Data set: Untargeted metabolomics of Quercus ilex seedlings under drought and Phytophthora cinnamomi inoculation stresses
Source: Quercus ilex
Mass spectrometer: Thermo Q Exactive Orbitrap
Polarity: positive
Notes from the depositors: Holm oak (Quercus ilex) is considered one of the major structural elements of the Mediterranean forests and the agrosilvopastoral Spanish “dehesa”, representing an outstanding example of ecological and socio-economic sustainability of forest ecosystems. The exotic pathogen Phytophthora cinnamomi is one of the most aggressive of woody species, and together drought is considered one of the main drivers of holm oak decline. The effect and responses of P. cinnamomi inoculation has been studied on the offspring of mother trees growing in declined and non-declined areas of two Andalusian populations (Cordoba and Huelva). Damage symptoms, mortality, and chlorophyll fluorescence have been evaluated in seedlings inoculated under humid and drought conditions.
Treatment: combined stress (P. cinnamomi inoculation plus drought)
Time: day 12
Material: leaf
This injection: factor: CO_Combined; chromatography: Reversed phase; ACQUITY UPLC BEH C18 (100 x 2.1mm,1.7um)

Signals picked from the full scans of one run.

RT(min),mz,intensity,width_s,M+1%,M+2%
6.26,473.3387,8.9e6,2,56,-
6.26,396.8006,5.7e6,3,48,-
6.26,399.2708,5.5e6,4,20,-
6.26,404.2270,2.8e6,3,18,-
6.26,449.1067,2.7e6,3,24,-
6.26,223.1324,2.4e6,3,16,-
6.26,407.7915,2.1e6,2,49,-
6.26,350.2166,1.4e6,3,-,-
6.26,378.2355,6.1e6,2,18,-
6.26,475.2140,4.5e6,2,29,-
6.26,356.2535,3.2e6,3,22,-
6.26,325.1615,1.9e6,2,-,-
6.26,575.2662,1.8e6,3,-,-
6.26,333.1901,1.7e6,3,-,-
6.27,769.2661,2.0e6,3,42,-
6.27,229.0806,2.6e6,2,-,-
6.27,205.1220,1.9e6,3,-,-
6.27,453.2319,1.8e6,3,31,-
6.27,230.1745,1.4e6,3,-,-
6.28,124.1198,8.1e6,2,-,-
6.28,105.0696,5.6e6,2,13,-
6.28,407.1733,3.1e6,3,23,-
6.28,422.1376,2.1e6,3,19,-
6.28,233.1167,1.5e6,3,-,-
6.28,125.0594,9.3e6,3,8,-
6.28,75.4988,3.4e6,1,-,-
6.28,302.0805,2.2e6,3,-,-
6.29,188.1641,8.3e6,4,14,-
6.29,185.1168,7.2e6,3,15,-
6.29,109.0645,5.6e6,4,-,-
6.29,77.9411,5.2e6,1,-,-
6.29,199.1324,4.6e6,3,13,-
6.29,458.7691,4.2e6,3,61,-
6.29,131.0852,3.1e6,3,-,-
6.29,119.0853,2.3e6,4,-,-
6.29,362.2405,1.1e7,3,36,-
6.29,77.9426,5.7e6,4,-,-
6.29,81.0696,3.7e6,3,-,-
6.29,724.5682,3.1e6,4,-,-
6.29,367.2170,2.8e6,3,33,-
6.29,114.0912,2.3e6,3,-,-
6.29,78.0541,2.0e6,4,-,-
6.30,75.5002,7.9e6,2,-,-
6.30,75.4991,6.5e6,3,-,-
6.30,696.5368,6.3e6,3,52,11
6.30,77.9414,5.3e6,4,-,-
6.30,698.4837,3.3e6,3,98,-
6.30,717.4657,2.5e6,3,42,-
6.30,75.6117,2.5e6,3,-,-
6.30,382.7278,2.5e6,3,-,-
6.30,340.7823,2.4e6,3,-,-
6.30,85.0635,2.3e6,3,-,-
6.30,75.6104,2.2e6,3,-,-
6.30,211.1298,2.1e6,3,-,-
6.30,97.0645,2.0e6,2,-,-
6.30,78.0527,1.9e6,4,-,-
6.30,368.2185,5.1e6,3,46,-
6.31,93.0696,7.6e6,6,7,-
6.31,98.9839,6.9e6,2,-,-
6.31,95.0853,4.1e6,5,-,-
6.31,265.1065,3.5e6,3,20,-
6.31,366.7142,3.0e6,3,30,-
6.31,340.7782,1.4e6,1,-,-
6.31,352.7547,1.4e6,3,-,-
6.31,401.1586,1.0e7,3,26,-
6.31,419.1693,5.0e6,3,28,-
6.31,91.0538,1.6e6,5,-,-
6.32,271.1535,9.7e6,3,15,-
6.32,235.1324,5.2e6,3,18,-
6.32,441.1510,4.1e6,3,25,-
6.32,217.1219,3.3e6,3,17,-
6.32,216.1953,1.5e6,4,-,-
6.32,306.1906,7.2e6,3,20,-
6.32,255.0898,6.6e6,3,12,-
6.32,167.1427,4.7e6,3,13,-
6.32,170.1535,2.9e6,3,-,-
6.32,239.1637,1.8e6,3,-,-
6.32,342.0756,1.8e6,3,-,-
6.32,373.1160,1.5e6,3,-,-
6.32,287.2363,1.4e6,2,-,-
6.33,97.0646,4.9e6,3,9,-
6.33,171.1375,3.0e6,3,-,-
6.34,207.0649,3.7e6,3,15,-
6.34,491.1175,3.4e6,3,24,-
6.35,513.0994,1.5e6,3,31,-
6.35,669.2718,2.9e6,3,32,-
6.35,371.1480,2.7e6,8,22,-
6.35,447.1828,1.7e6,4,21,-
6.35,657.2506,1.5e6,3,40,-
6.36,247.1299,5.2e6,3,15,-
6.36,225.1480,5.0e6,5,13,-
6.36,409.1848,1.5e6,3,-,-
6.36,339.1409,1.4e6,3,-,-
6.36,202.1434,9.2e6,3,11,-
6.36,241.1429,6.5e6,3,13,-
6.36,123.0801,2.8e6,6,-,-
6.36,184.1328,2.6e6,3,-,-
6.36,111.0802,2.4e6,3,-,-
6.36,263.1249,1.5e6,3,-,-
6.36,242.1745,1.4e6,3,-,-
6.37,389.1587,3.1e6,4,25,-
6.37,567.2037,3.0e6,3,32,-
6.37,731.5029,2.3e6,3,44,-
6.37,230.1746,1.9e6,3,-,-
6.37,229.0806,1.8e6,3,-,-
6.37,431.1669,1.8e6,3,22,-
6.37,339.2511,1.6e6,3,36,-
6.37,471.2191,4.7e6,4,24,-
6.37,595.2349,4.4e6,3,27,-
6.37,323.2575,3.6e6,3,23,-
6.37,377.2890,1.5e6,4,18,-
6.37,407.1699,1.5e6,3,29,-
6.38,399.2709,9.0e6,3,22,-
6.38,489.2296,3.4e6,4,25,-
6.38,609.2295,2.6e6,3,36,-
6.38,515.2453,1.6e6,3,30,-
6.38,504.2066,1.6e6,3,24,-
6.38,251.1613,1.0e7,3,13,-
6.38,211.1688,9.5e6,3,13,-
6.38,509.1621,5.3e6,3,23,-
6.38,183.1376,2.6e6,3,13,-
6.38,145.0856,2.4e6,4,-,-
6.38,429.1511,1.9e6,3,26,-
6.39,169.1219,6.8e6,3,-,-
6.39,209.1142,4.0e6,3,10,-
6.39,267.1561,3.9e6,3,15,-
6.39,335.1330,2.2e6,4,17,-
6.39,511.1413,1.7e6,3,26,-
6.39,274.2371,1.5e6,3,-,-
6.39,341.1376,1.4e6,3,-,-
6.39,533.2345,1.1e7,3,29,5
6.39,528.2793,2.1e6,3,29,-
6.39,709.2453,1.7e6,3,42,-
6.39,493.2422,1.5e6,3,27,-
6.39,581.2192,1.4e6,3,26,81
6.40,329.1588,5.5e6,4,20,-
6.40,597.2125,2.8e6,3,30,-
6.40,211.1298,2.5e6,3,-,-
6.40,455.1515,2.0e6,3,20,-
6.40,523.1777,1.7e6,4,23,-
6.41,639.2398,2.7e6,3,32,-
6.41,247.0937,1.2e7,3,12,-
6.41,563.2452,3.5e6,3,30,-
6.42,531.2402,1.2e7,3,25,-
6.42,351.2247,3.4e6,3,19,-
6.42,509.2582,3.2e6,3,27,-
6.42,415.1721,2.9e6,3,21,-
6.42,526.2848,1.6e6,3,20,-
6.43,329.2428,2.7e6,3,18,-
6.43,98.9839,1.2e7,16,-,-
6.43,133.0343,8.0e6,26,-,-
6.43,185.1169,3.3e6,3,11,-
6.44,196.0025,6.2e6,16,-,-
6.44,427.1931,4.3e6,3,21,-
6.44,191.1036,1.7e6,3,-,-
6.44,529.8808,6.2e6,3,66,-
6.44,518.8899,5.4e6,3,71,-
6.44,502.2272,2.7e6,3,24,-
6.44,633.1203,1.6e6,3,33,-
6.45,227.1637,1.2e7,3,14,-
6.45,411.1981,7.7e6,3,22,-
6.45,191.1426,6.1e6,7,15,-
6.45,611.1384,3.6e6,3,41,-
6.45,491.1878,3.2e6,3,23,-
6.45,133.1009,2.8e6,4,14,-
6.45,173.1321,1.8e6,3,-,-
6.45,272.2215,7.8e6,3,15,-
6.45,491.1174,6.0e6,3,25,6
6.45,609.2294,5.2e6,3,35,9
6.45,359.1481,4.5e6,3,20,-
6.45,513.0993,3.4e6,3,25,-
6.45,153.0907,2.9e6,3,-,-
6.45,389.1587,2.8e6,3,28,-
6.45,361.1638,2.7e6,3,20,-
6.45,521.1621,1.9e6,4,31,36
6.45,475.3022,1.8e6,2,34,-
6.45,311.1161,1.6e6,3,-,-
6.46,244.1903,1.0e7,3,14,-
6.46,240.1565,2.9e6,3,15,-
6.46,172.1328,1.8e6,3,-,-
6.46,453.3426,4.5e6,3,55,-
6.46,397.2552,1.6e6,4,21,-
6.47,537.1932,8.4e6,3,25,5
6.47,399.1406,4.5e6,3,20,-
6.47,377.1587,3.8e6,3,21,-
6.47,455.1879,2.6e6,3,27,-
6.47,464.3336,2.6e6,3,56,-
6.47,503.2454,2.5e6,4,28,-
6.47,433.2057,2.1e6,10,26,-
6.47,575.2664,1.9e6,4,34,-
6.47,415.1952,1.8e6,10,-,-
6.47,545.2194,4.8e6,3,27,55
6.47,371.1669,3.2e6,5,19,-
6.47,131.0489,2.5e6,6,-,-
6.47,327.1583,2.2e6,3,23,-
6.47,345.1690,1.8e6,3,-,-
6.47,229.1430,1.6e6,3,-,-
6.48,399.2709,1.1e7,5,21,-
6.48,218.1383,9.1e6,3,12,-
6.48,197.1169,8.9e6,3,14,-
6.48,215.1274,7.8e6,3,12,-
6.48,529.2037,5.4e6,3,28,-
6.48,377.2890,2.8e6,5,21,-
6.48,457.2037,1.6e6,3,27,-
6.48,285.0640,1.6e6,3,-,-
6.48,147.0801,1.5e6,3,-,-
6.48,524.2484,1.4e6,2,30,-
6.48,567.2402,7.6e6,3,32,-
6.48,271.0847,4.1e6,3,12,-
6.48,331.1744,3.2e6,3,20,-
6.48,137.1322,2.4e6,4,12,-
6.48,286.0493,2.0e6,3,-,-
6.49,287.1248,4.9e6,3,18,-
6.49,241.1429,1.8e6,3,-,-
6.49,262.1644,1.4e6,3,-,-
6.50,153.1271,1.2e7,3,11,-
6.50,227.1273,1.0e7,3,15,-
6.50,163.1114,2.1e6,4,-,-
6.50,245.1378,2.0e6,3,-,-
6.50,191.1066,1.4e6,3,-,-
6.51,487.2141,7.1e6,3,24,-
6.51,453.1722,3.2e6,3,22,-
6.51,241.2031,2.4e6,3,29,-
6.52,155.1427,5.2e6,3,12,-
6.52,195.1351,4.1e6,3,12,-
6.52,555.2767,1.8e6,3,-,-
6.52,613.2458,1.7e6,3,29,-
6.52,461.2347,1.4e6,3,32,-
6.52,203.1791,1.9e6,3,21,-
6.53,519.2192,3.3e6,3,25,-
6.53,571.2350,2.0e6,3,31,-
6.53,221.0779,1.6e6,3,-,-
6.54,509.1984,2.1e6,3,33,-
6.54,256.0774,4.1e6,2,23,-
6.55,489.2298,7.8e6,3,-,-
6.55,145.0856,5.7e6,3,7,-
6.55,349.1486,4.6e6,3,18,-
6.55,401.2866,4.6e6,8,-,-
6.55,441.1722,3.1e6,3,-,-
6.55,167.0699,2.8e6,4,12,-
6.55,511.1568,2.1e6,2,27,-
6.55,229.1194,1.5e6,3,-,-
6.55,531.2191,1.0e7,3,28,-
6.55,455.1898,7.8e6,3,24,-
6.55,335.1329,7.2e6,3,16,-
6.55,609.2294,3.5e6,2,44,-
6.55,191.0910,2.5e6,3,-,-
6.56,526.2635,5.1e6,3,33,-
6.56,242.1745,4.5e6,3,13,-
6.56,576.4084,4.4e6,2,33,-
6.56,327.1431,3.2e6,3,17,-
6.56,355.1719,2.9e6,2,17,-
6.56,211.0960,2.3e6,4,-,-
6.56,473.2007,2.0e6,3,25,-
6.56,559.2351,1.4e6,3,-,-
6.56,271.0847,8.6e6,3,-,-
6.56,345.1535,4.6e6,3,18,-
6.56,303.1109,2.7e6,3,-,-
6.56,467.2479,2.1e6,3,24,-
6.56,135.0798,2.0e6,2,-,-
6.57,187.1324,6.6e6,3,11,-
6.57,141.1270,2.4e6,3,-,-
6.57,207.7289,2.1e6,1,-,-
6.57,204.1592,2.1e6,3,-,-
6.57,210.5929,2.0e6,1,-,-
6.57,341.1564,1.6e6,3,-,-
6.57,411.2040,1.6e6,3,-,-
6.57,113.0594,1.4e6,4,-,-
6.57,125.0958,8.5e6,3,9,-
6.57,107.0852,6.6e6,4,11,-
6.57,254.2108,6.1e6,3,19,-
6.57,133.1009,5.2e6,3,12,-
6.57,149.0958,5.0e6,6,13,-
6.57,325.1319,4.4e6,3,16,-
6.57,247.1089,4.0e6,3,13,-
6.57,379.3046,3.2e6,4,22,-
6.57,81.0696,2.6e6,3,-,-
6.57,272.1615,2.5e6,3,-,-
6.57,105.0695,2.2e6,2,-,-
6.57,85.0645,2.1e6,3,-,-
6.57,361.2940,2.0e6,3,-,-
6.57,304.0961,1.7e6,3,-,-
6.57,340.0960,1.6e6,3,-,-
6.57,293.1056,1.5e6,3,-,-
6.57,556.2745,1.5e6,3,37,-
6.58,183.1375,6.9e6,3,12,-
6.58,135.0798,2.6e6,3,-,-
6.58,388.2956,1.7e6,3,-,-
6.58,401.1580,1.6e6,3,-,-
6.58,427.7569,1.6e6,3,64,-
6.58,309.1542,1.5e6,3,-,-
6.58,516.3186,3.4e6,2,53,-
6.58,149.1321,2.4e6,3,-,-
6.58,439.7718,1.7e6,3,-,-
6.59,423.2557,4.7e6,3,65,-
6.59,809.6207,3.7e6,3,56,-
6.59,90.5058,3.7e6,4,-,-
6.59,88.0634,3.2e6,3,-,-
6.59,90.5076,3.0e6,4,-,-
6.59,88.0651,2.9e6,3,-,-
6.59,419.3289,2.4e6,3,67,-
6.59,99.1989,2.3e6,3,-,-
6.59,811.5670,2.3e6,2,108,-
6.59,90.6173,1.5e6,4,-,-
6.59,90.6191,1.4e6,4,-,-
6.59,424.7607,5.0e6,3,70,-
6.59,830.5498,1.4e6,3,47,-
6.59,383.9565,1.4e6,1,37,-
6.60,397.3247,1.7e6,3,-,-
6.60,207.7283,1.4e6,2,-,-
6.60,575.4314,2.3e6,3,58,-
6.60,439.2689,2.1e6,2,-,-
6.61,523.2740,3.4e6,3,28,-
6.61,837.6522,1.5e6,3,43,-
6.62,193.1196,7.8e6,3,10,-
6.62,129.0543,2.3e6,6,-,-
6.63,545.2560,4.2e6,3,23,-
6.63,189.1270,3.0e6,3,17,-
6.63,223.0934,2.9e6,4,9,-
6.63,241.1040,1.4e6,3,-,-
6.63,207.1377,1.2e7,3,13,-
6.63,242.1746,7.6e6,3,15,-
6.63,509.8849,2.5e6,3,67,-
6.63,161.1321,1.4e6,5,-,-
6.64,491.3194,2.1e6,2,32,-
6.64,270.2058,1.6e6,3,19,-
6.64,452.1906,1.5e6,3,32,-
6.64,417.1533,1.4e6,3,29,-
6.64,193.0856,3.1e6,5,13,-
6.64,359.1481,2.5e6,3,21,-
6.64,395.7929,2.3e6,3,45,-
6.64,389.1589,1.6e6,4,31,-
6.64,361.1639,1.6e6,3,18,-
6.65,244.1902,2.3e6,5,13,-
6.65,844.5866,1.5e6,3,48,-
6.65,179.1426,9.3e6,5,13,-
6.65,487.2140,5.2e6,3,22,-
6.65,609.2296,2.4e6,3,40,-
6.65,513.2684,1.5e6,3,30,-
6.66,535.2504,7.0e6,3,29,7
6.66,561.2296,3.3e6,3,29,-
6.66,167.0699,3.0e6,4,11,-
6.66,565.2611,2.6e6,3,28,-
6.66,272.2215,2.0e6,3,20,-
6.66,211.0964,1.9e6,3,-,-
6.66,313.1639,1.6e6,4,-,-
6.66,611.2453,4.0e6,3,35,8
6.66,445.1824,2.3e6,3,25,-
6.67,211.1688,5.3e6,3,15,-
6.67,399.2709,8.2e6,3,24,-
6.67,251.1612,5.8e6,3,13,-
6.67,593.2556,1.5e6,3,30,-
6.68,209.1144,7.0e6,3,-,-
6.68,265.1404,4.5e6,3,15,-
6.68,250.0774,3.4e6,4,29,-
6.68,835.3132,2.0e6,3,49,-
6.69,379.3046,3.8e6,13,24,-
6.69,607.2135,2.7e6,3,28,-
6.69,243.1585,2.0e6,3,16,-
6.69,478.2273,1.3e7,3,25,5
6.69,397.1830,3.1e6,4,23,-
6.69,455.1878,2.2e6,6,-,-
6.69,237.1844,1.7e6,3,-,-
6.70,119.0852,1.9e6,7,-,-
6.70,354.1504,1.8e6,2,35,-
6.70,117.0696,1.8e6,3,-,-
6.70,107.0488,1.5e6,3,-,-
6.71,228.1267,3.0e6,2,33,-
6.71,122.0723,2.6e6,3,-,-
6.71,399.2369,1.6e6,3,-,-
6.71,277.1279,1.6e6,3,-,-
6.71,523.1775,3.4e6,3,25,-
6.71,117.0907,2.0e6,25,-,-
6.72,473.2348,2.7e6,3,21,-
6.72,469.2036,2.1e6,4,28,-
6.72,189.1270,1.7e6,3,-,-
6.72,270.2057,1.6e6,2,-,-
6.72,200.1640,1.6e6,3,-,-
6.72,609.2509,1.5e6,3,-,-
6.73,165.1270,8.7e6,5,14,-
6.73,237.1480,3.7e6,3,16,-
6.73,219.1013,2.5e6,3,17,-
6.73,533.2347,2.2e6,6,28,-
6.73,423.2344,2.0e6,3,-,-
6.73,505.2034,4.1e6,3,26,-
6.73,203.1791,1.9e6,4,-,-
6.73,547.3441,1.8e6,3,31,-
6.73,519.1838,1.6e6,5,29,-
6.74,553.1880,3.0e6,3,35,-
6.74,519.1464,2.7e6,3,23,-
6.74,465.2110,1.7e6,3,30,-
6.74,355.1720,1.4e6,4,-,-
6.74,573.2508,3.2e6,4,33,-
6.74,236.1671,2.4e6,29,-,-
6.74,273.0751,2.2e6,3,-,-
6.75,491.1173,1.5e6,3,-,-
6.75,293.1054,1.3e7,3,14,-
6.75,173.1321,1.2e7,3,14,-
6.75,107.0852,1.2e7,6,9,-
6.75,149.0958,1.1e7,3,11,-
